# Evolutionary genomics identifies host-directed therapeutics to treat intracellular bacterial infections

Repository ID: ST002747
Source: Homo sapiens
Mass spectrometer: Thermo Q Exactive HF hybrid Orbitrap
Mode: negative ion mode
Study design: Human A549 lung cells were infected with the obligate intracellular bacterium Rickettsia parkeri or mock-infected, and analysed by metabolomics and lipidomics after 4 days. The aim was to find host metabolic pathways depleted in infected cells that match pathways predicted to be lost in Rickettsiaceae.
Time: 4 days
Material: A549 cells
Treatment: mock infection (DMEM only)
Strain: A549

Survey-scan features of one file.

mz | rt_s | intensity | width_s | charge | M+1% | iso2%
708.4839 | 238 | 3.5e5 | 3 | - | - | -
851.5068 | 238 | 3.0e5 | 7 | 1 | 48 | -
301.7859 | 238 | 2.3e5 | 3 | - | - | -
731.4864 | 238 | 5.5e5 | 6 | 1 | 61 | 15
806.5937 | 238 | 5.4e5 | 3 | 1 | 52 | -
806.5549 | 238 | 5.0e5 | 4 | 1 | 54 | 23
349.3112 | 238 | 5.0e5 | 3 | 1 | 24 | -
425.3640 | 238 | 3.0e5 | 4 | 1 | 35 | -
559.3474 | 238 | 2.9e5 | 8 | - | - | -
738.5102 | 238 | 2.5e5 | 4 | - | - | -
693.4724 | 239 | 1.1e6 | 3 | 1 | 47 | 15
820.6093 | 239 | 9.2e5 | 3 | 1 | 49 | 18
1040.2156 | 239 | 4.1e5 | 3 | 1 | 55 | -
857.5148 | 239 | 3.9e5 | 8 | - | - | -
792.5415 | 239 | 3.3e5 | 4 | - | - | -
754.5045 | 239 | 2.3e5 | 4 | - | - | -
913.5097 | 239 | 2.0e5 | 7 | - | - | -
568.3491 | 239 | 2.9e5 | 3 | - | - | -
504.3732 | 239 | 3.3e5 | 3 | - | - | -
820.5716 | 239 | 2.9e5 | 4 | 1 | 48 | -
1167.7009 | 239 | 2.4e5 | 4 | 1 | 66 | -
875.5064 | 240 | 7.1e5 | 3 | 1 | 53 | -
834.5879 | 240 | 6.1e5 | 3 | 1 | 40 | -
919.5578 | 240 | 2.5e5 | 3 | 1 | 85 | -
861.4920 | 240 | 2.1e5 | 4 | 1 | 56 | -
701.2536 | 240 | 2.1e5 | 3 | - | - | -
1516.8361 | 240 | 3.2e5 | 3 | 1 | 70 | 41
591.4038 | 240 | 2.7e5 | 6 | - | - | -
624.4620 | 241 | 9.9e5 | 3 | 1 | 31 | -
610.4461 | 241 | 5.3e5 | 3 | 1 | 37 | -
339.3268 | 241 | 2.4e5 | 9 | - | - | -
878.4814 | 241 | 2.2e5 | 4 | - | - | -
787.9278 | 241 | 2.2e5 | 3 | 2 | 85 | -
800.5097 | 241 | 2.0e5 | 3 | 1 | 68 | -
781.5043 | 241 | 6.1e5 | 6 | - | - | -
397.3686 | 241 | 3.2e5 | 6 | - | - | -
731.4709 | 242 | 6.1e5 | 7 | - | - | -
767.4876 | 242 | 4.5e5 | 3 | 1 | 56 | -
717.2489 | 242 | 2.1e5 | 3 | - | - | -
771.5100 | 242 | 8.9e5 | 10 | - | - | -
903.5646 | 242 | 5.8e5 | 3 | 1 | 56 | -
716.5242 | 242 | 4.6e5 | 4 | 1 | 71 | -
492.3826 | 242 | 3.2e5 | 4 | 1 | 38 | -
506.2711 | 242 | 1.9e5 | 2 | - | - | -
802.3090 | 243 | 7.5e5 | 3 | 1 | 38 | -
757.5040 | 243 | 7.0e5 | 7 | 1 | 58 | -
780.4830 | 243 | 3.3e5 | 4 | - | - | -
818.5564 | 243 | 2.0e5 | 4 | - | - | -
764.5236 | 243 | 1.8e5 | 3 | - | - | -
726.2657 | 243 | 8.5e5 | 3 | - | - | -
762.5091 | 243 | 3.4e5 | 3 | - | - | -
1355.2848 | 243 | 3.3e5 | 2 | - | - | -
1436.7880 | 243 | 3.1e5 | 4 | 1 | 94 | -
766.5406 | 243 | 2.4e5 | 4 | - | - | -
407.3528 | 243 | 1.8e5 | 2 | - | - | -
706.9006 | 243 | 2.9e5 | 3 | 2 | 120 | -
901.5217 | 244 | 1.5e6 | 4 | 1 | 53 | -
1540.0114 | 244 | 6.2e5 | 4 | 1 | 95 | 49
1590.0274 | 244 | 3.3e5 | 3 | 1 | 101 | -
832.5714 | 244 | 3.0e5 | 6 | - | - | -
904.4975 | 244 | 2.7e5 | 5 | - | - | -
887.5076 | 244 | 4.9e5 | 4 | 1 | 72 | -
722.3152 | 245 | 5.8e5 | 3 | 1 | 38 | -
919.4450 | 245 | 4.6e5 | 4 | 1 | 70 | -
819.0912 | 245 | 3.5e5 | 3 | 3 | 224 | -
465.3263 | 245 | 3.2e5 | 17 | - | - | -
658.4003 | 245 | 3.0e5 | 5 | - | - | -
473.2826 | 245 | 2.5e5 | 10 | - | - | -
256.0829 | 245 | 2.1e5 | 9 | - | - | -
785.3118 | 245 | 2.5e5 | 2 | - | - | -
250.1447 | 245 | 1.9e5 | 16 | - | - | -
413.2909 | 245 | 1.8e5 | 11 | - | - | -
1566.0273 | 246 | 8.6e5 | 3 | 1 | 88 | -
411.3480 | 246 | 3.8e5 | 11 | - | - | -
1592.0298 | 246 | 3.0e5 | 3 | - | - | -
983.5261 | 246 | 2.9e5 | 5 | - | - | -
767.4878 | 246 | 2.2e5 | 3 | - | - | -
505.3973 | 246 | 2.1e5 | 8 | - | - | -
1233.7090 | 247 | 5.5e5 | 4 | 1 | 89 | -
859.5390 | 247 | 4.6e5 | 3 | - | - | -
1152.2082 | 247 | 4.3e5 | 3 | - | - | -
1143.6482 | 247 | 4.1e5 | 3 | 1 | 81 | -
630.3687 | 247 | 3.3e5 | 4 | 1 | 51 | -
316.1040 | 247 | 2.6e5 | 28 | - | - | -
830.3401 | 247 | 2.3e5 | 2 | - | - | -
255.2253 | 247 | 2.1e5 | 9 | - | - | -
734.4988 | 247 | 1.2e6 | 7 | 1 | 51 | -
705.5199 | 247 | 6.4e5 | 3 | - | - | -
667.4354 | 247 | 3.3e5 | 7 | - | - | -
820.2898 | 247 | 2.5e5 | 2 | - | - | -
550.3885 | 247 | 2.5e5 | 2 | - | - | -
719.5350 | 247 | 6.3e5 | 4 | 1 | 56 | -
298.1298 | 247 | 5.6e5 | 11 | - | - | -
718.4655 | 247 | 3.2e5 | 3 | - | - | -
634.3459 | 247 | 2.4e5 | 9 | - | - | -
834.3051 | 247 | 2.2e5 | 4 | - | - | -
782.5357 | 248 | 7.6e5 | 3 | - | - | -
827.5059 | 248 | 6.7e5 | 7 | - | - | -
1493.0154 | 248 | 3.7e5 | 3 | - | - | -
367.2440 | 248 | 2.4e5 | 10 | - | - | -
617.4194 | 248 | 1.5e6 | 8 | 1 | 38 | -
807.5207 | 248 | 1.3e6 | 5 | 1 | 48 | 18
841.5258 | 248 | 2.7e5 | 3 | - | - | -
413.3427 | 249 | 5.4e5 | 3 | - | - | -
732.5194 | 249 | 4.1e5 | 7 | - | - | -
331.2661 | 249 | 2.2e5 | 9 | - | - | -
813.4919 | 249 | 2.2e5 | 6 | - | - | -
830.4818 | 249 | 1.8e5 | 6 | - | - | -
778.5147 | 249 | 6.6e5 | 4 | 1 | 54 | 38
533.3882 | 249 | 2.4e5 | 2 | - | - | -
717.4510 | 249 | 2.1e5 | 4 | - | - | -
677.3909 | 249 | 1.9e5 | 5 | - | - | -
928.5426 | 249 | 1.8e5 | 3 | - | - | -
626.5120 | 250 | 1.1e6 | 3 | 1 | 31 | -
754.5037 | 250 | 3.1e5 | 5 | - | - | -
978.5970 | 250 | 2.6e5 | 2 | - | - | -
738.5097 | 250 | 8.4e5 | 4 | 1 | 48 | -
555.4022 | 250 | 4.8e5 | 3 | - | - | -
1592.0413 | 250 | 2.6e5 | 3 | 1 | 61 | -
395.2658 | 250 | 1.9e5 | 7 | - | - | -
783.5190 | 251 | 7.7e5 | 9 | - | - | -
675.3906 | 251 | 6.6e5 | 11 | - | - | -
1054.2304 | 251 | 4.2e5 | 3 | - | - | -
633.3438 | 251 | 5.9e5 | 8 | - | - | -
726.2655 | 251 | 5.7e5 | 3 | 1 | 28 | -
828.5088 | 251 | 3.4e5 | 7 | - | - | -
1037.2391 | 251 | 2.3e5 | 2 | - | - | -
736.5007 | 251 | 2.1e5 | 13 | - | - | -
559.3472 | 251 | 2.1e5 | 10 | - | - | -
820.5723 | 251 | 1.4e6 | 3 | 1 | 40 | 14
913.5101 | 251 | 3.6e5 | 3 | 1 | 51 | -
714.2741 | 251 | 2.9e5 | 3 | - | - | -
846.6255 | 251 | 1.9e5 | 2 | - | - | -
940.5690 | 252 | 1.5e6 | 4 | 1 | 64 | 26
717.2485 | 252 | 5.8e5 | 3 | 1 | 29 | -
700.2581 | 252 | 2.4e5 | 3 | - | - | -
654.3030 | 252 | 2.4e5 | 3 | - | - | -
756.4832 | 252 | 1.4e6 | 12 | 1 | 42 | -
761.5180 | 252 | 1.4e6 | 8 | 1 | 30 | -
684.2633 | 252 | 4.8e5 | 3 | - | - | -
701.2545 | 252 | 4.1e5 | 4 | - | - | -
808.5686 | 252 | 2.0e5 | 3 | - | - | -
734.4993 | 253 | 8.8e5 | 5 | - | - | -
867.5404 | 253 | 5.1e5 | 5 | 1 | 66 | -
698.2790 | 253 | 4.9e5 | 3 | 1 | 35 | -
676.3930 | 253 | 3.1e5 | 10 | - | - | -
692.4882 | 253 | 2.8e5 | 4 | - | - | -
777.5779 | 253 | 2.6e5 | 6 | - | - | -
706.4670 | 253 | 6.6e5 | 3 | 1 | 46 | -
832.5725 | 253 | 2.6e5 | 7 | - | - | -
758.5363 | 253 | 2.4e5 | 9 | - | - | -
375.2753 | 253 | 2.0e5 | 4 | - | - | -
877.5232 | 253 | 1.8e5 | 7 | - | - | -
806.4993 | 254 | 1.3e6 | 3 | - | - | -
644.4388 | 254 | 9.4e5 | 8 | - | - | -
1356.8005 | 254 | 5.6e5 | 4 | 1 | 88 | -
740.3262 | 254 | 5.0e5 | 4 | - | - | -
757.3166 | 254 | 4.8e5 | 4 | 1 | 39 | -
754.3410 | 254 | 4.4e5 | 4 | - | - | -
485.3639 | 254 | 3.0e5 | 3 | - | - | -
839.5073 | 254 | 2.4e5 | 3 | - | - | -
745.5471 | 254 | 2.0e5 | 2 | - | - | -
853.5228 | 255 | 5.7e5 | 4 | 1 | 50 | -
693.4511 | 255 | 4.1e5 | 7 | - | - | -
773.3112 | 255 | 2.1e5 | 5 | - | - | -
658.4468 | 255 | 1.9e5 | 7 | - | - | -
1153.7226 | 255 | 5.3e5 | 3 | 1 | 68 | -
889.5079 | 255 | 2.6e5 | 4 | - | - | -
418.3259 | 255 | 1.8e5 | 11 | - | - | -
1545.0455 | 255 | 4.0e5 | 6 | - | - | -
1518.0281 | 255 | 1.9e5 | 7 | - | - | -
698.4782 | 256 | 2.1e5 | 4 | - | - | -
738.3101 | 256 | 2.1e5 | 2 | - | - | -
927.5389 | 256 | 4.9e5 | 4 | 1 | 55 | -
625.5054 | 256 | 2.4e5 | 15 | - | - | -
903.5616 | 256 | 2.2e5 | 4 | - | - | -
639.5209 | 256 | 1.9e5 | 12 | - | - | -
871.4447 | 257 | 2.8e5 | 7 | 1 | 72 | -
645.4441 | 257 | 2.8e5 | 9 | - | - | -
754.4654 | 257 | 8.4e5 | 4 | 1 | 46 | -
1544.0413 | 257 | 5.7e5 | 5 | - | - | -
810.5387 | 257 | 4.5e5 | 4 | 1 | 52 | -
756.3207 | 257 | 3.5e5 | 3 | - | - | -
1546.0486 | 257 | 2.7e5 | 7 | - | - | -
1505.0036 | 257 | 2.2e5 | 2 | 1 | 86 | -
770.3371 | 258 | 3.5e5 | 3 | 1 | 45 | -
1591.0064 | 258 | 6.3e5 | 3 | 1 | 78 | -
1567.0073 | 258 | 5.2e5 | 3 | 1 | 102 | -
809.5394 | 258 | 3.7e5 | 3 | - | - | -
830.3400 | 258 | 2.5e5 | 3 | - | - | -
901.5061 | 258 | 2.1e5 | 3 | - | - | -
344.1354 | 259 | 6.3e5 | 34 | - | - | -
939.5238 | 259 | 6.2e5 | 8 | 1 | 63 | -
459.3269 | 259 | 4.1e5 | 3 | 1 | 44 | -
505.3533 | 259 | 1.9e5 | 11 | - | - | -
871.5511 | 259 | 1.4e6 | 4 | - | - | -
646.3031 | 259 | 8.1e5 | 4 | 1 | 34 | -
915.5233 | 259 | 6.5e5 | 4 | 1 | 77 | -
925.5068 | 259 | 2.6e5 | 6 | - | - | -
705.5676 | 259 | 2.1e5 | 7 | - | - | -
312.1720 | 259 | 2.0e5 | 9 | - | - | -
736.3317 | 259 | 6.1e5 | 3 | - | - | -
411.3842 | 259 | 3.5e5 | 3 | - | - | -
803.1982 | 259 | 3.3e5 | 4 | 1 | 70 | 68
679.5521 | 259 | 2.8e5 | 35 | - | - | -
692.4882 | 260 | 8.3e5 | 4 | 1 | 38 | -
223.0279 | 260 | 5.2e5 | 5 | - | - | -
239.0593 | 260 | 4.4e5 | 5 | - | - | -
872.5540 | 260 | 9.5e5 | 4 | 1 | 31 | -
666.4724 | 260 | 4.7e5 | 3 | - | - | -
775.5621 | 260 | 4.0e5 | 4 | - | - | -
652.4566 | 260 | 3.1e5 | 3 | - | - | -
712.2947 | 260 | 2.3e5 | 3 | - | - | -
965.5383 | 261 | 7.8e5 | 5 | - | - | -
678.4723 | 261 | 6.7e5 | 4 | 1 | 48 | -
1594.0488 | 261 | 5.5e5 | 4 | 1 | 79 | -
728.2898 | 261 | 4.6e5 | 3 | - | - | -
742.3058 | 261 | 4.1e5 | 3 | - | - | -
1491.9911 | 261 | 3.7e5 | 5 | 1 | 95 | -
951.5230 | 261 | 3.3e5 | 3 | - | - | -
473.2826 | 261 | 2.0e5 | 18 | - | - | -
1519.0133 | 261 | 1.8e5 | 5 | - | - | -
921.4608 | 262 | 3.1e5 | 4 | - | - | -
1466.9766 | 262 | 2.8e5 | 7 | 1 | 83 | -
1582.0489 | 262 | 2.2e5 | 4 | - | - | -
658.4002 | 262 | 2.2e5 | 9 | - | - | -
295.2277 | 262 | 2.2e5 | 21 | - | - | -
493.3597 | 262 | 5.3e5 | 15 | - | - | -
220.8914 | 262 | 5.1e5 | 5 | - | - | -
672.4164 | 262 | 4.4e5 | 9 | - | - | -
221.1356 | 262 | 3.5e5 | 6 | - | - | -
966.5419 | 262 | 3.5e5 | 4 | - | - | -
884.5923 | 262 | 2.9e5 | 7 | - | - | -
269.2486 | 262 | 2.7e5 | 11 | - | - | -
884.0260 | 262 | 2.4e5 | 4 | - | - | -
221.1418 | 262 | 2.3e5 | 5 | - | - | -
819.5217 | 262 | 2.3e5 | 7 | - | - | -
639.5210 | 262 | 2.0e5 | 8 | - | - | -
1555.0136 | 262 | 1.9e5 | 3 | - | - | -
508.3736 | 262 | 1.8e5 | 23 | - | - | -
220.8845 | 263 | 6.2e5 | 5 | - | - | -
301.7970 | 263 | 6.0e5 | 1 | - | - | -
546.3837 | 263 | 5.5e5 | 3 | 1 | 32 | -
1051.2568 | 263 | 3.6e5 | 3 | - | - | -
895.5356 | 263 | 3.0e5 | 13 | 1 | 52 | -
437.2909 | 263 | 2.9e5 | 31 | - | - | -
1065.2710 | 263 | 2.4e5 | 2 | - | - | -
1570.0561 | 263 | 3.2e5 | 4 | - | - | -
1542.0195 | 263 | 2.1e5 | 3 | 1 | 148 | -
1558.0686 | 264 | 8.3e5 | 3 | 1 | 64 | -
1407.0182 | 264 | 4.4e5 | 4 | - | - | -
301.7899 | 264 | 1.0e6 | 10 | - | - | -
1508.0537 | 264 | 4.7e5 | 3 | 1 | 68 | -
670.4547 | 264 | 3.2e5 | 14 | - | - | -
612.3942 | 264 | 2.8e5 | 7 | - | - | -
815.5550 | 265 | 4.2e5 | 3 | - | - | -
736.5265 | 265 | 2.6e5 | 3 | - | - | -
398.2910 | 265 | 2.2e5 | 5 | - | - | -
590.4196 | 266 | 9.3e5 | 3 | 1 | 30 | -
1433.0348 | 266 | 9.1e5 | 3 | 1 | 80 | 39
1409.0915 | 266 | 3.6e5 | 3 | - | - | -
1518.0101 | 266 | 2.7e5 | 8 | - | - | -
787.5346 | 266 | 1.2e6 | 16 | - | - | -
1534.0689 | 266 | 3.2e5 | 2 | - | - | -
817.5254 | 266 | 2.5e5 | 3 | - | - | -
903.5616 | 266 | 2.5e5 | 3 | - | - | -
375.2752 | 266 | 1.9e5 | 5 | - | - | -
769.5040 | 267 | 1.2e6 | 4 | 1 | 51 | -
868.5426 | 267 | 4.5e5 | 3 | - | - | -
269.2122 | 267 | 3.4e5 | 12 | - | - | -
277.2173 | 267 | 2.1e5 | 6 | - | - | -
590.2563 | 267 | 8.0e5 | 4 | 1 | 31 | -
584.2994 | 267 | 5.9e5 | 4 | - | - | -
836.5477 | 267 | 5.8e5 | 8 | - | - | -
867.5407 | 267 | 5.1e5 | 4 | - | - | -
762.5128 | 267 | 2.6e5 | 7 | - | - | -
394.2628 | 267 | 2.6e5 | 5 | - | - | -
481.3317 | 267 | 2.1e5 | 4 | - | - | -
1491.9984 | 267 | 2.1e5 | 2 | - | - | -
310.2024 | 267 | 1.9e5 | 12 | - | - | -
780.4808 | 267 | 7.4e5 | 4 | 1 | 30 | -
325.3112 | 267 | 2.8e5 | 4 | - | - | -
675.3904 | 267 | 2.6e5 | 9 | - | - | -
657.4513 | 267 | 2.2e5 | 4 | - | - | -
596.3808 | 267 | 2.1e5 | 4 | - | - | -
389.3426 | 268 | 9.4e5 | 4 | 1 | 40 | -
669.4513 | 268 | 8.0e5 | 11 | - | - | -
941.5389 | 268 | 3.7e5 | 3 | 1 | 48 | -
788.5374 | 268 | 3.5e5 | 11 | - | - | -
466.3021 | 268 | 2.3e5 | 2 | - | - | -
684.4620 | 268 | 4.5e5 | 5 | - | - | -
465.3258 | 268 | 3.6e5 | 13 | - | - | -
806.4980 | 268 | 2.4e5 | 2 | - | - | -
820.5729 | 268 | 2.3e5 | 3 | - | - | -
508.3748 | 268 | 2.1e5 | 8 | - | - | -
862.6183 | 269 | 6.3e5 | 3 | 1 | 57 | -
425.3638 | 269 | 6.1e5 | 7 | 1 | 44 | -
735.4826 | 269 | 4.6e5 | 4 | - | - | -
830.3404 | 269 | 3.7e5 | 3 | - | - | -
893.5562 | 269 | 3.5e5 | 4 | 1 | 45 | -
784.5458 | 269 | 2.2e5 | 2 | - | - | -
828.5639 | 269 | 1.2e6 | 4 | 1 | 45 | -
351.3268 | 269 | 6.7e5 | 4 | - | - | -
834.5860 | 269 | 5.7e5 | 3 | 1 | 40 | -
267.2329 | 269 | 2.2e5 | 14 | - | - | -
848.6011 | 270 | 3.2e5 | 4 | 1 | 58 | -
1435.9981 | 270 | 3.1e5 | 3 | - | - | -
818.5195 | 270 | 2.0e5 | 2 | - | - | -
795.5206 | 270 | 4.9e5 | 5 | - | - | -
662.4772 | 270 | 4.2e5 | 4 | 1 | 44 | -
338.1973 | 270 | 2.6e5 | 16 | - | - | -
1437.0741 | 270 | 4.1e5 | 3 | 1 | 103 | 55
837.5500 | 270 | 3.8e5 | 8 | - | - | -
703.5532 | 270 | 1.9e5 | 3 | - | - | -
409.3111 | 271 | 5.9e5 | 4 | - | - | -
827.5561 | 271 | 4.3e5 | 5 | - | - | -
410.3146 | 271 | 3.0e5 | 4 | - | - | -
1448.0714 | 271 | 2.8e5 | 4 | 1 | 59 | -
1446.1018 | 271 | 2.0e5 | 3 | - | - | -
819.5246 | 271 | 2.0e5 | 3 | - | - | -
685.5277 | 271 | 1.4e6 | 4 | 1 | 45 | -
619.4351 | 271 | 9.3e5 | 6 | 1 | 40 | -
753.5428 | 271 | 5.6e5 | 4 | - | - | -
1496.0412 | 271 | 3.4e5 | 3 | 1 | 80 | -
1459.0505 | 271 | 3.0e5 | 4 | - | - | -
712.2944 | 271 | 2.7e5 | 2 | - | - | -
1460.1261 | 271 | 2.5e5 | 2 | 1 | 122 | -
301.7950 | 272 | 8.1e5 | 12 | - | - | -
1535.0702 | 272 | 3.0e5 | 2 | - | - | -
283.2558 | 272 | 2.3e5 | 5 | - | - | -
766.5043 | 272 | 4.6e5 | 3 | - | - | -
1560.0818 | 272 | 3.4e5 | 3 | - | - | -
453.3953 | 272 | 2.2e5 | 4 | - | - | -
491.3389 | 272 | 2.0e5 | 5 | - | - | -
1534.0564 | 272 | 1.9e5 | 3 | - | - | -
359.1532 | 272 | 1.9e5 | 6 | - | - | -
809.5171 | 273 | 1.3e6 | 2 | - | - | -
446.3764 | 273 | 4.4e5 | 3 | - | - | -
731.4878 | 273 | 3.4e5 | 12 | - | - | -
1522.0585 | 273 | 5.9e5 | 3 | 1 | 97 | -
742.3055 | 273 | 2.9e5 | 3 | - | - | -
535.3056 | 273 | 2.6e5 | 2 | - | - | -
728.2899 | 274 | 3.9e5 | 3 | - | - | -
1382.8176 | 274 | 2.0e5 | 2 | - | - | -
316.1042 | 274 | 2.2e5 | 3 | - | - | -
625.5053 | 274 | 2.2e5 | 14 | - | - | -
269.2487 | 274 | 2.0e5 | 3 | - | - | -
377.3426 | 274 | 2.0e5 | 4 | - | - | -
1548.0732 | 274 | 1.5e6 | 4 | 1 | 84 | 45
534.3028 | 274 | 8.3e5 | 4 | - | - | -
863.5641 | 274 | 5.2e5 | 4 | - | - | -
1573.0732 | 274 | 3.4e5 | 4 | - | - | -
708.4470 | 274 | 3.3e5 | 12 | - | - | -
507.4785 | 275 | 4.2e5 | 2 | - | - | -
860.4897 | 275 | 2.4e5 | 10 | - | - | -
1477.0491 | 275 | 6.9e5 | 4 | 1 | 90 | -
830.5183 | 275 | 4.0e5 | 6 | - | - | -
1468.0504 | 275 | 3.2e5 | 6 | - | - | -
679.5525 | 275 | 3.0e5 | 35 | - | - | -
793.5245 | 275 | 2.9e5 | 11 | 1 | 60 | -
775.5833 | 275 | 2.3e5 | 4 | - | - | -
1452.0292 | 276 | 4.9e5 | 4 | 1 | 87 | -
1420.9937 | 276 | 2.9e5 | 3 | - | - | -
761.5541 | 276 | 2.8e5 | 2 | - | - | -
367.3579 | 276 | 2.8e5 | 14 | - | - | -
765.5043 | 276 | 2.7e5 | 4 | - | - | -
873.4612 | 276 | 2.7e5 | 5 | - | - | -
221.3944 | 276 | 2.0e5 | 2 | - | - | -
836.5519 | 276 | 1.9e5 | 4 | - | - | -
1466.0454 | 276 | 5.6e5 | 4 | - | - | -
674.5135 | 276 | 4.8e5 | 4 | 1 | 51 | -
415.3581 | 276 | 3.5e5 | 3 | - | - | -
1065.2726 | 276 | 2.2e5 | 3 | - | - | -
1179.7380 | 277 | 2.3e5 | 3 | 1 | 85 | -
695.4669 | 277 | 6.0e5 | 9 | 1 | 38 | -
796.5143 | 277 | 4.3e5 | 2 | - | - | -
1515.0827 | 277 | 3.9e5 | 3 | 1 | 109 | -
835.5489 | 277 | 3.8e5 | 6 | - | - | -
365.3424 | 277 | 2.3e5 | 14 | - | - | -
280.2363 | 277 | 2.3e5 | 10 | - | - | -
287.9943 | 277 | 2.1e5 | 12 | - | - | -
255.2252 | 277 | 2.0e5 | 10 | - | - | -
735.5671 | 278 | 1.1e6 | 4 | 1 | 47 | -
897.5514 | 278 | 1.5e6 | 8 | 1 | 65 | 18
646.4544 | 278 | 1.5e6 | 8 | 1 | 24 | -
721.5510 | 278 | 7.5e5 | 4 | 1 | 63 | -
795.5305 | 278 | 3.7e5 | 7 | - | - | -
941.5389 | 278 | 2.4e5 | 9 | - | - | -
509.3522 | 278 | 1.9e5 | 2 | - | - | -
819.5415 | 278 | 1.1e6 | 4 | 1 | 60 | -
672.4700 | 278 | 9.4e5 | 9 | - | - | -
873.5655 | 278 | 7.7e5 | 3 | 1 | 60 | -
739.5421 | 278 | 6.2e5 | 3 | - | - | -
654.2527 | 278 | 3.9e5 | 4 | - | - | -
768.5204 | 278 | 2.7e5 | 4 | 1 | 77 | -
761.5733 | 279 | 4.5e5 | 4 | - | - | -
700.5295 | 279 | 3.6e5 | 4 | - | - | -
233.1543 | 279 | 3.4e5 | 35 | - | - | -
417.3374 | 279 | 4.5e5 | 4 | - | - | -
651.5211 | 279 | 4.1e5 | 10 | - | - | -
